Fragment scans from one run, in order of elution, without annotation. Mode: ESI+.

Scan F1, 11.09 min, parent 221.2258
strong (>30%): 191.0858 192.0932
medium (5-30%): 103.0520 203.0830 189.0701 165.0704 190.0746 196.0263 165.0540 125.9478

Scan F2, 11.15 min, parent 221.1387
strong (>30%): 191.0849 192.0910
medium (5-30%): 189.0701 165.0691 105.0676 191.1193 109.0997 203.0834 182.0857 97.9553

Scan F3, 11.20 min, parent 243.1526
strong (>30%): 105.0687 226.2540
medium (5-30%): 120.0798 98.0587 95.0479 106.0731 154.0711 103.0531 148.0684 97.1003

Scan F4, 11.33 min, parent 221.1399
strong (>30%): 191.0860 192.0934 189.0705
medium (5-30%): 128.9753 105.0675 142.0653 204.1435 203.0951 108.9623 190.0780

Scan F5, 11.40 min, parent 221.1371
strong (>30%): 191.0844 192.0915 165.0660 190.0774 193.0974
medium (5-30%): 189.0686 141.0272 97.9424 100.0212 121.0663

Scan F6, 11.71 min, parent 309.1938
strong (>30%): 252.2686 95.0842
medium (5-30%): 109.0999 253.2721 97.0999 123.1163 294.2792

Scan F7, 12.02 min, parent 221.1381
strong (>30%): 191.0879 189.0708
medium (5-30%): 96.9391 190.0784 192.0942 179.1347 105.0684 193.0948 140.9980 146.0773

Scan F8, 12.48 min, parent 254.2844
strong (>30%): 254.2820
medium (5-30%): 97.1016 176.0055 149.1311 119.9688 107.0831 109.0981 168.8578 139.9840 135.1255

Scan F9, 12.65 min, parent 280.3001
strong (>30%): 192.0933 220.0886 191.0863
medium (5-30%): 202.0795 203.0836 95.0844 252.1252 280.2991 193.0983 235.1127

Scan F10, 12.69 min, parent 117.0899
strong (>30%): 114.0923 96.9132

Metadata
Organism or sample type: Photorhabdus or Xenorhabdus
Acquired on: impact
Preparation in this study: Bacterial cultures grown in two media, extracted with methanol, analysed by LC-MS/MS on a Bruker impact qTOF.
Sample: extract: methanol; material: bacterial culture extract; method: Bruker impact qTOF LC-MS/MS
Data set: PhotoXeno Thai screen
Tags: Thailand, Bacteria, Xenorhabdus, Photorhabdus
